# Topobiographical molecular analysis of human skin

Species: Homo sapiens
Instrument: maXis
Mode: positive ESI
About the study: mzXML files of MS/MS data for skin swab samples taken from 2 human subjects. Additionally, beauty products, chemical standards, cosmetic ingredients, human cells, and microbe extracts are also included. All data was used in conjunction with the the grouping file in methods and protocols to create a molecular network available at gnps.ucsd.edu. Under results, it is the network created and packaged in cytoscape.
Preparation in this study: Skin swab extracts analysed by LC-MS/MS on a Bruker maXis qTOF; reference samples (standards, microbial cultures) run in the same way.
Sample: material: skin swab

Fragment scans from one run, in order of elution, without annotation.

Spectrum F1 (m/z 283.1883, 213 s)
[107.0494]=1000; [189.1261]=210; [108.0512]=123; [133.0645]=110; [147.0809]=84; [190.1317]=47

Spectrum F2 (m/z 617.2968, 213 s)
[614.7596]=1000; [615.7573]=1000; [614.2467]=892; [615.2433]=877; [107.0504]=846; [157.0612]=585; [337.1106]=539; [217.0682]=523; [315.1338]=508; [613.2345]=508;
[205.1105]=462; [361.1321]=446; [405.2324]=446; [313.0602]=431; [552.3423]=431; [582.2489]=431; [124.0736]=415; [141.0796]=415; [388.1777]=415; [437.9998]=415;
[443.6686]=415; [462.9578]=415; [126.0558]=400; [288.3472]=400; [526.9599]=400; [129.1031]=385; [157.1036]=385; [269.2482]=369; [327.1654]=369; [337.1552]=369;
[445.0978]=369; [484.1654]=369; [93.0712]=354; [225.1328]=354; [278.1619]=354; [319.0672]=354

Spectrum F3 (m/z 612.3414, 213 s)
[283.1700]=1000; [307.1675]=645; [107.0491]=514; [301.1787]=402; [284.1742]=336; [349.1814]=313; [150.0743]=305; [361.1815]=278; [133.0503]=239; [295.1002]=224;
[379.1862]=208; [189.1272]=197; [267.1579]=154; [409.2043]=151; [464.2377]=151; [134.0526]=147; [380.1947]=147; [309.1704]=139; [433.2198]=139; [157.0637]=124;
[195.0684]=112; [464.6877]=112; [488.1195]=108; [609.2211]=108; [320.6852]=104; [575.2943]=104; [151.0745]=100; [176.9997]=100; [203.0768]=100; [244.1139]=100;
[466.1331]=100; [559.6933]=100; [140.0472]=96; [191.0792]=96; [289.1445]=96; [308.1794]=96

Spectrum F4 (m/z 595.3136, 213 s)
[307.1703]=1000; [107.0484]=441; [283.1694]=380; [373.1827]=275; [295.1012]=233; [308.1747]=227; [349.1833]=208; [173.0966]=195; [350.1826]=179; [131.0513]=176;
[325.1860]=166; [210.1151]=156; [211.1106]=147; [331.1685]=144; [361.1796]=144; [415.2189]=137; [439.2157]=131; [144.0574]=128; [277.0972]=128; [121.0599]=125;
[319.1715]=125; [362.1859]=118; [379.1870]=112; [239.0929]=109; [171.0836]=105; [391.1933]=105; [355.1726]=102; [133.0527]=99; [409.2014]=96; [411.2196]=96;
[137.0727]=93; [213.1241]=93; [343.1873]=93; [99.0449]=86; [252.0963]=86; [305.2246]=86

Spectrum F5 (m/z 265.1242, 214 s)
[173.0599]=1000; [205.0863]=973; [190.0618]=612; [217.0859]=383; [206.0917]=281; [115.0547]=207; [128.0608]=195; [174.0647]=190; [117.0703]=188; [203.0702]=185;
[147.0424]=181; [235.0944]=120; [145.0669]=117; [218.0854]=117; [131.0492]=112; [130.0413]=107; [102.0471]=98; [191.0665]=95; [155.0669]=88; [187.0787]=83;
[147.0863]=81; [97.0311]=73; [155.0494]=71; [123.0758]=68; [129.0309]=68; [140.0755]=68; [171.1191]=68; [249.1482]=68; [217.1256]=63; [133.1006]=61;
[151.0648]=61; [183.0972]=61; [104.0615]=59; [135.8279]=59; [148.0440]=59; [156.0584]=59

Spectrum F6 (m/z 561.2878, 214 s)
[519.0906]=1000; [473.1003]=976; [349.2211]=878; [175.0715]=853; [238.2046]=781; [282.1654]=707; [363.1755]=707; [546.3034]=707; [397.1209]=683; [489.3681]=683;
[558.3210]=683; [353.1631]=634; [332.1218]=610; [357.1573]=610; [391.1843]=610; [409.2046]=610; [505.1957]=610; [243.0125]=585; [260.1399]=585; [364.2144]=585;
[403.0463]=585; [414.7331]=585; [106.0750]=561; [119.0898]=561; [141.1033]=561; [145.0654]=561; [349.1927]=561; [418.2469]=561; [518.0836]=561; [181.0218]=536;
[232.9772]=536; [325.0545]=536; [354.1315]=536; [225.1090]=512; [269.1831]=512; [273.1479]=512

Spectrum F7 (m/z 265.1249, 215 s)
[205.0860]=1000; [173.0599]=548; [190.0621]=275; [217.0859]=250; [115.0559]=197; [145.0656]=192; [206.0902]=177; [203.0700]=137; [174.0632]=108; [187.0801]=103;
[147.0444]=96; [155.0608]=94; [128.0603]=92; [156.0575]=88; [102.0471]=83; [116.0603]=77; [235.0996]=63; [249.1461]=59; [130.0432]=57; [117.0697]=56;
[247.1004]=47; [175.0373]=46; [157.0296]=40; [218.0927]=40

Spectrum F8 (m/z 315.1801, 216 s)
[107.0493]=1000; [133.0652]=701; [149.0593]=491; [177.0932]=100; [191.1071]=93; [108.0516]=87; [277.1241]=74; [134.0655]=65; [105.0338]=64; [121.0650]=49;
[106.0717]=48; [105.0722]=44; [150.0627]=43

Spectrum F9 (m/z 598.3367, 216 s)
[184.0740]=1000; [124.9994]=487; [185.0787]=350; [596.3550]=316; [452.2812]=308; [595.1675]=308; [579.3501]=299; [123.0823]=256; [298.1180]=239; [163.0195]=231;
[213.1144]=231; [571.9611]=231; [173.0961]=222; [179.0742]=222; [209.1013]=222; [222.1210]=222; [251.1584]=222; [282.1452]=222; [306.1110]=222; [318.1126]=222;
[489.1787]=222; [157.0488]=214; [316.6958]=214; [384.2237]=214; [403.6770]=214; [457.9407]=214; [137.0634]=205; [234.0828]=205; [298.6744]=205; [315.1726]=205;
[317.1772]=205; [364.1535]=205; [517.6226]=205; [149.0531]=197; [190.0308]=197; [196.0721]=197

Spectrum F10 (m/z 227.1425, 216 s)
[163.1104]=1000; [209.1176]=829; [135.1181]=703; [149.0600]=635; [181.1216]=496; [210.1237]=275; [164.1115]=257; [137.0990]=207; [125.0577]=185; [119.0837]=171;
[145.1029]=167; [107.0478]=162; [169.1216]=153; [121.0986]=135; [209.1524]=131; [91.0586]=126; [223.0821]=126; [154.0533]=122; [99.0429]=117; [107.0169]=117;
[133.1014]=117; [156.0587]=117; [113.0985]=113; [182.1282]=113; [103.0539]=108; [105.0704]=108; [143.9659]=108; [150.0694]=108; [158.0745]=108; [209.0838]=108;
[219.0500]=108; [110.0325]=104; [127.1117]=104; [196.0916]=104; [115.0521]=99; [129.0755]=99

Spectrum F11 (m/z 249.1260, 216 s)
[203.0825]=1000; [156.0835]=736; [173.1040]=736; [226.1363]=736; [137.0564]=658; [137.0960]=658; [238.1002]=658; [247.0770]=658; [128.0638]=631; [195.0601]=631;
[231.1356]=631; [129.0309]=605; [233.1422]=605; [107.0869]=579; [247.1208]=579; [176.0778]=526; [183.0093]=526; [233.1141]=526; [107.0478]=500; [111.0442]=500;
[115.0564]=500; [149.0749]=500; [205.0963]=500

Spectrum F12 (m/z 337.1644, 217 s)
[335.1854]=1000; [335.1282]=823; [207.1000]=363; [223.0914]=284; [198.0901]=274; [114.0923]=265; [185.1187]=265; [122.0610]=255; [195.0633]=255; [211.1048]=245;
[107.0498]=235; [159.1136]=235; [222.1477]=235; [229.0938]=235; [320.1727]=235; [155.0593]=225; [167.0653]=225; [170.0803]=225; [236.0858]=225; [261.1926]=225;
[276.1561]=225; [295.1526]=225; [143.1060]=216; [187.1095]=216; [199.1072]=216; [207.0370]=216; [109.0649]=206; [157.1011]=206; [161.0581]=206; [195.1100]=206;
[279.1576]=206; [282.1552]=206; [318.2435]=206; [319.1525]=206; [329.0922]=206; [126.1049]=196

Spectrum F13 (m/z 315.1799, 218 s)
[149.0597]=1000; [277.1227]=546; [105.0331]=426; [107.0497]=420; [237.0901]=407; [211.0739]=296; [295.1342]=269; [133.0644]=247; [313.1591]=194; [253.0868]=167;
[229.1010]=139; [296.1396]=127; [235.0746]=123; [278.1273]=123; [254.0901]=120; [212.0826]=117; [218.0757]=117; [226.1034]=117; [236.0797]=117; [191.1057]=111;
[249.0899]=108; [141.0891]=102; [147.0404]=102; [254.1302]=102; [238.0939]=99; [295.1917]=89; [266.0801]=83; [105.0699]=80; [169.9611]=80; [183.0843]=80;
[297.2003]=80; [150.0658]=77; [261.1208]=77; [267.0929]=77; [107.0848]=74; [131.0851]=74

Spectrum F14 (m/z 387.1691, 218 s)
[337.1058]=1000; [351.1233]=569; [369.1292]=541; [319.0958]=430; [385.2169]=327; [339.1215]=307; [359.1546]=269; [370.1443]=240; [309.1088]=233; [195.0652]=230;
[292.1104]=230; [305.0808]=214; [322.0851]=181; [263.0687]=159; [357.1281]=159; [340.1238]=146; [152.0488]=142; [203.0904]=139; [234.0694]=139; [167.0707]=136;
[199.0821]=133; [307.0992]=133; [205.0671]=129; [206.0695]=129; [190.0721]=126; [320.1024]=123; [217.0625]=120; [252.0396]=120; [306.0812]=120; [220.0882]=117;
[385.1810]=110; [202.0768]=107; [371.1500]=107; [222.0648]=104; [277.0856]=104; [197.0590]=100

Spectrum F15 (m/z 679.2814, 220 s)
[365.1349]=1000; [337.1037]=417; [365.1903]=250; [366.1360]=177; [338.1145]=132; [355.1877]=120; [363.1838]=105; [606.3562]=105; [117.0719]=100; [149.0943]=93;
[110.0671]=88; [262.1607]=88; [638.5009]=85; [467.7572]=83; [177.1115]=80; [361.7256]=78; [367.2064]=78; [534.9819]=78; [105.0693]=75; [156.0786]=75;
[167.0745]=75; [125.0978]=73; [339.1927]=73; [603.8277]=73; [632.3564]=70; [119.0854]=68; [153.0925]=68; [217.1532]=68; [244.1046]=68; [383.2189]=68;
[459.2734]=68; [475.9629]=68; [499.1584]=68; [535.3315]=68; [671.0070]=68; [118.9705]=65

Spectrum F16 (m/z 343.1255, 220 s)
[163.0764]=1000; [105.0335]=434; [164.0782]=106; [341.2037]=86; [106.0344]=84; [191.1012]=84; [181.0481]=78; [271.1667]=76; [183.1035]=72; [308.1983]=66;
[309.2052]=66; [343.1254]=60; [108.0209]=52; [153.0506]=52; [305.1691]=52; [110.0701]=50; [137.0261]=50; [149.0968]=50; [199.1268]=50; [292.0661]=50;
[123.0086]=48; [133.0867]=48; [199.9947]=48; [219.0677]=48; [227.0930]=48; [239.0522]=46; [267.1496]=46; [121.0374]=44; [155.1036]=44; [185.1133]=44;
[193.0687]=44; [215.1393]=44; [218.0742]=44; [229.0848]=44; [258.0755]=44; [291.1678]=44

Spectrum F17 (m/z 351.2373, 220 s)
[349.1992]=1000; [349.1649]=567; [317.2171]=317; [91.0518]=298; [323.1215]=288; [335.2224]=269; [291.1222]=260; [130.0763]=250; [159.0961]=240; [188.0680]=240;
[192.0974]=240; [205.0862]=240; [271.1652]=240; [340.6506]=240; [95.0864]=231; [155.0346]=231; [222.0824]=231; [255.1009]=231; [264.0892]=231; [277.2077]=231;
[110.9709]=221; [149.0992]=221; [187.1503]=221; [193.1598]=221; [272.1596]=221; [301.1120]=221; [123.0382]=212; [183.1046]=212; [218.0829]=212; [226.1063]=212;
[263.0920]=212; [265.0886]=212; [289.1343]=212; [290.1697]=212; [295.0478]=212; [189.1657]=202

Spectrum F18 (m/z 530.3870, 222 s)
[513.3292]=1000; [147.1022]=924; [103.0745]=739; [129.0895]=569; [235.1550]=539; [191.1220]=508; [357.1335]=462; [171.1243]=446; [498.3059]=446; [155.0965]=431;
[373.1010]=431; [485.3474]=431; [491.9134]=431; [124.0836]=415; [195.0601]=400; [372.0879]=400; [413.1150]=400; [198.1097]=385; [231.1054]=385; [232.1191]=385;
[306.1389]=385; [344.2158]=385; [445.6770]=385; [130.0673]=369; [305.1344]=369; [447.2355]=369; [456.2192]=369; [121.1030]=354; [193.0797]=354; [268.1826]=354;
[303.0749]=354; [336.1047]=354; [133.0983]=339; [177.1135]=339; [221.1453]=339; [335.7003]=339

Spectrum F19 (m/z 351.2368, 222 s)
[349.1962]=1000; [349.1629]=469; [333.2038]=225; [195.1017]=212; [308.1599]=194; [179.1248]=188; [238.0726]=175; [243.1054]=169; [259.1595]=169; [119.0898]=162;
[123.0118]=162; [191.1095]=162; [149.1356]=156; [219.1972]=156; [273.1445]=156; [115.0734]=150; [93.0712]=144; [171.1138]=144; [266.9825]=144; [268.1272]=144;
[273.1182]=144; [314.1887]=144; [161.0985]=138; [200.0847]=138; [284.1057]=138; [295.2209]=138; [309.0610]=138; [191.0891]=131; [203.0570]=131; [211.0673]=131;
[270.1494]=131; [306.1702]=131; [123.0813]=125; [241.0360]=125; [197.1399]=119; [227.0701]=119

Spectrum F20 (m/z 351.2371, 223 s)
[349.1989]=1000; [349.1618]=312; [189.1712]=174; [211.1338]=150; [333.1934]=146; [208.1084]=125; [251.1754]=125; [334.1757]=113; [156.0910]=109; [209.1162]=109;
[143.0735]=105; [291.1620]=105; [145.1156]=101; [172.0853]=101; [309.1379]=101; [183.1385]=97; [191.1452]=97; [251.1282]=97; [332.1942]=97; [144.0112]=93;
[185.0808]=93; [195.1019]=93; [220.8015]=93; [273.0953]=93; [327.0843]=93; [109.0649]=89; [187.1096]=89; [259.1499]=89; [295.1254]=89; [295.1902]=89;
[331.2816]=89; [336.2309]=89; [348.6936]=89; [111.0820]=85; [142.0993]=85; [167.0704]=85

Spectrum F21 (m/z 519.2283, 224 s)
[285.1925]=1000; [507.5097]=921; [337.1031]=842; [471.6870]=763; [223.1059]=710; [215.1218]=684; [222.0571]=684; [328.0940]=658; [393.2041]=658; [217.1474]=632;
[219.1148]=632; [249.0938]=632; [262.0062]=632; [422.6701]=632; [485.2511]=632; [499.2108]=632; [501.1371]=632; [330.0885]=605; [379.2051]=605; [393.2751]=605;
[110.0701]=579; [149.0944]=579; [217.0915]=579; [235.1672]=579; [345.1792]=579; [355.2622]=579; [111.0443]=553; [167.0602]=553; [192.0727]=553; [231.1389]=553;
[250.9140]=553; [256.0355]=553; [257.0864]=553; [257.1501]=553; [277.2144]=553; [351.1147]=553

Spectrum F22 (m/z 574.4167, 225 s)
[365.1355]=1000; [358.1458]=750; [557.3521]=731; [129.0715]=654; [434.1551]=615; [133.0857]=596; [147.1136]=577; [337.1001]=577; [572.7742]=577; [279.0711]=539;
[107.0498]=520; [179.0875]=520; [365.1974]=520; [87.0456]=500; [120.0768]=500; [163.0397]=500; [167.0712]=500; [172.0070]=500; [285.1689]=500; [169.1170]=481;
[237.1378]=481; [375.2122]=481; [471.6695]=481; [173.1159]=462; [204.1009]=462; [207.1829]=462; [218.1152]=462; [235.2128]=462; [274.9942]=462; [330.1064]=462;
[436.1708]=462; [441.6606]=462; [479.2693]=462; [556.3304]=462; [105.0654]=442; [157.0836]=442

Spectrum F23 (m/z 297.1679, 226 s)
[279.1379]=1000; [211.0741]=651; [237.0918]=578; [209.1163]=531; [223.0745]=457; [280.1419]=302; [199.0741]=213; [190.0773]=194; [238.0977]=194; [165.0687]=186;
[153.0712]=167; [181.0671]=167; [178.0784]=163; [155.1067]=159; [251.1049]=159; [99.0795]=155; [253.0871]=155; [128.0601]=147; [207.0788]=147; [201.0693]=143;
[189.0707]=140; [257.2457]=140; [281.1743]=140; [237.1252]=136; [262.1252]=136; [277.1745]=136; [195.1378]=132; [231.0758]=132; [252.1120]=132; [193.0974]=128;
[295.1484]=124; [209.0887]=120; [213.0994]=120; [261.1935]=116; [218.0728]=112; [246.1060]=112

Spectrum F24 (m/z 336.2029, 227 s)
[103.0571]=1000; [291.1887]=762; [205.1247]=714; [316.1122]=643; [319.1879]=643; [120.0777]=595; [236.1591]=595; [245.0933]=595; [274.1706]=595; [306.0692]=595;
[300.0606]=571; [105.0658]=548; [318.1742]=548; [321.1659]=548; [147.0427]=524; [167.0883]=524; [224.0690]=524; [227.1599]=524; [145.0676]=500; [187.0496]=500;
[149.0627]=476; [150.0767]=476; [197.1147]=476; [207.0813]=476; [217.0448]=476; [233.1470]=476; [272.1626]=476; [316.2430]=476; [331.6688]=476; [85.9768]=452;
[125.0933]=452; [203.1391]=452; [251.1280]=452; [315.1514]=452; [334.0956]=452; [334.1724]=452

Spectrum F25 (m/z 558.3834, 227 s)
[215.1266]=1000; [523.3096]=689; [541.3223]=483; [347.2013]=262; [216.1290]=245; [177.1087]=217; [303.1809]=179; [133.0845]=145; [371.2198]=124; [391.2241]=124;
[543.3354]=124; [361.2439]=121; [479.2861]=114; [524.3196]=110; [115.0628]=107; [509.7908]=100; [536.3071]=100; [133.1051]=97; [171.0982]=97; [195.0696]=97;
[195.1391]=97; [542.3180]=97; [161.0581]=93; [259.1504]=93; [245.1183]=90; [197.1173]=86; [480.2945]=86; [229.1029]=83; [267.0474]=83; [487.3482]=83;
[149.0912]=79; [211.1051]=79; [219.0947]=79; [233.0712]=79; [265.1274]=79; [273.1477]=79

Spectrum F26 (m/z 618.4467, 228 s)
[601.3837]=1000; [265.1470]=932; [567.3270]=886; [147.1015]=863; [281.1744]=773; [173.1178]=727; [133.0845]=704; [179.1096]=704; [531.4791]=704; [362.0397]=682;
[365.1326]=682; [145.0965]=659; [502.8300]=659; [138.1105]=636; [175.1023]=636; [358.2151]=636; [368.2169]=636; [485.2994]=636; [616.8293]=636; [131.0844]=614;
[165.0885]=614; [195.1170]=614; [245.1278]=614; [287.8614]=614; [363.8850]=614; [368.8887]=614; [398.1279]=614; [496.2932]=614; [537.5696]=614; [568.9791]=614;
[151.0746]=591; [242.1443]=591; [351.8678]=591; [364.8863]=591; [417.2229]=591; [428.2434]=591

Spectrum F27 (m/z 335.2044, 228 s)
[153.0894]=1000; [150.0630]=918; [149.0593]=877; [333.2074]=694; [205.1590]=592; [183.1224]=571; [105.0330]=551; [295.0434]=551; [329.4062]=490; [95.0825]=469;
[264.0991]=469; [315.1960]=469; [316.1513]=469; [171.2128]=449; [184.0895]=449; [250.0864]=449; [275.0703]=449; [281.1544]=449; [106.0545]=429; [274.1872]=429;
[275.1197]=429; [278.1521]=429; [319.0851]=429; [123.1133]=408; [133.0983]=408; [155.0718]=408; [275.1758]=408; [281.2077]=408; [182.1148]=388; [189.1193]=388;
[213.1319]=388; [220.0252]=388; [293.1375]=388; [333.1715]=347

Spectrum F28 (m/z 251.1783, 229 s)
[249.1460]=1000; [105.0328]=470; [233.1556]=410; [95.0884]=385; [193.0853]=325; [135.0749]=313; [197.0155]=301; [111.0443]=277; [228.0989]=277; [127.0713]=265;
[241.1317]=265; [249.0997]=265; [115.0563]=253; [193.1599]=253; [205.1619]=253; [231.1720]=253; [249.1911]=253; [99.9871]=241; [147.1145]=241; [227.0432]=241;
[245.1091]=241; [195.0990]=229; [209.1451]=229; [221.0704]=229; [242.1207]=229; [127.1094]=217; [235.1820]=217; [153.0928]=205

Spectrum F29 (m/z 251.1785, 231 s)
[249.1457]=1000; [216.0851]=190; [233.1507]=190; [197.0142]=165; [148.8104]=158; [222.0854]=158; [212.1055]=152; [95.0844]=145; [177.0843]=145; [220.1135]=145;
[222.1091]=139; [229.0818]=139; [236.1805]=139; [136.1130]=127; [147.1006]=127; [226.9622]=127; [179.0024]=120; [189.1274]=120; [191.1122]=120; [193.1184]=120;
[225.0761]=120; [105.0302]=108; [249.1118]=101

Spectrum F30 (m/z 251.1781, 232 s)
[249.1434]=1000; [233.1492]=835; [93.0674]=342; [182.1363]=342; [107.0828]=329; [110.9961]=329; [249.1942]=329; [143.0798]=316; [165.0950]=304; [176.0672]=304;
[182.0568]=291; [207.1802]=291; [147.1151]=278; [222.1862]=278; [231.1548]=278; [233.1241]=278; [235.1398]=278; [125.0622]=266; [169.0784]=266; [178.0673]=266;
[124.0858]=253; [127.0735]=253; [154.9975]=253; [183.0255]=253; [186.1209]=253; [191.0985]=253; [205.1277]=253; [213.1289]=253; [237.0950]=253; [109.0608]=240;
[113.0604]=240; [234.1165]=240; [137.0954]=215; [149.1321]=190
